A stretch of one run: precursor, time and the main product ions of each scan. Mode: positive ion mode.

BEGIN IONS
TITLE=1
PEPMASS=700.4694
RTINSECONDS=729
184.075 69
246.146 94
256.132 166
274.141 102
302.141 73
320.145 405
321.154 96
416.206 105
472.272 80
528.321 138
529.332 98
588.360 136
640.447 289
642.452 86
697.592 84
698.436 82
698.607 96
700.478 999
END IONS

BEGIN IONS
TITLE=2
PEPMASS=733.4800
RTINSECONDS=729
144.100 100
236.149 373
237.152 65
251.096 64
279.082 95
449.199 64
456.368 131
474.379 336
475.378 117
480.365 195
498.381 999
499.384 310
500.388 63
561.336 82
618.391 62
673.463 99
731.536 72
733.486 438
END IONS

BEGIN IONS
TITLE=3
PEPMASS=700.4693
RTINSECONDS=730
228.138 34
246.148 77
256.133 55
274.143 44
292.152 47
302.137 79
303.141 30
320.149 297
321.154 35
416.201 37
417.207 36
528.332 146
529.331 42
588.350 62
589.355 40
640.454 168
641.456 58
700.474 999
END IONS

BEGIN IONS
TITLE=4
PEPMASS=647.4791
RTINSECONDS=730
100.038 56
165.082 56
219.093 46
233.087 62
250.225 48
259.117 45
278.226 56
278.281 47
279.228 57
397.255 38
545.418 37
592.493 66
645.367 96
645.469 63
647.483 999
END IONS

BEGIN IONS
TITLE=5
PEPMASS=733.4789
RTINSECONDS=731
137.135 69
144.101 69
236.149 356
237.150 72
279.087 140
449.215 80
456.364 139
474.379 323
475.378 81
480.371 235
498.378 999
499.383 189
514.265 69
561.336 147
562.341 85
576.514 73
673.461 97
733.481 567
END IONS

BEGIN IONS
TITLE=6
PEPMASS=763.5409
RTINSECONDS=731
181.093 73
184.077 111
259.263 67
346.165 101
382.222 98
420.238 87
434.966 65
451.313 73
476.323 85
478.338 64
535.269 66
575.407 77
634.304 82
635.324 82
705.536 94
759.582 83
760.586 75
763.546 999
END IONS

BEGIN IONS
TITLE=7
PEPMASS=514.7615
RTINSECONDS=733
74.058 103
109.064 320
181.049 924
199.060 341
200.065 106
255.124 659
256.129 147
367.251 225
375.266 108
380.004 104
407.237 999
437.242 131
438.246 259
496.498 152
498.404 131
511.261 167
512.458 142
514.767 308
END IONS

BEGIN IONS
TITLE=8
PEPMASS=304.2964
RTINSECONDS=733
91.053 54
212.237 243
304.299 999
END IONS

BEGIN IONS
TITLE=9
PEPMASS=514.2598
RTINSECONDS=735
181.049 999
199.059 980
200.060 245
217.082 169
255.122 999
256.126 300
311.185 310
312.197 261
367.248 474
386.248 171
407.242 455
413.266 185
423.214 180
423.309 338
438.241 242
497.380 286
509.827 188
514.263 754
END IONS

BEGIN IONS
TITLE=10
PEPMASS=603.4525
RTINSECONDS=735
108.082 59
137.092 66
179.072 73
219.097 95
229.191 94
243.122 62
264.183 67
321.133 79
346.250 112
378.193 94
463.499 53
493.273 70
519.383 61
600.432 246
601.349 59
601.423 176
601.473 100
603.458 999
END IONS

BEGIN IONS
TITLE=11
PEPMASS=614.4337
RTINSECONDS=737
134.093 30
316.114 26
333.202 42
335.220 223
336.222 36
372.173 69
390.188 172
391.190 40
392.195 25
428.241 38
502.313 491
503.315 121
504.318 40
559.372 25
611.492 52
612.440 30
612.502 38
614.439 999
END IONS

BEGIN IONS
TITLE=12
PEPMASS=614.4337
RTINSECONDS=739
146.116 20
316.117 21
333.204 31
334.122 17
335.218 124
372.171 22
390.188 152
391.189 46
428.238 35
429.238 16
446.255 22
502.313 297
503.317 124
504.320 45
611.411 17
611.499 22
612.500 45
614.440 999
END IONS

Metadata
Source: Cyanobacteria
Mass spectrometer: maXis
Preparation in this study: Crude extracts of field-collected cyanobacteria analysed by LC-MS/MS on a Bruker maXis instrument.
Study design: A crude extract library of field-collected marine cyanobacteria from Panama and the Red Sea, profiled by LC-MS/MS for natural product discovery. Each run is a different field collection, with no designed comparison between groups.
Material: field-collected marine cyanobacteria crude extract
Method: maXis LC-MS/MS
Dataset: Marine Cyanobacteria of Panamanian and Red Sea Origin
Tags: cyanobacteria
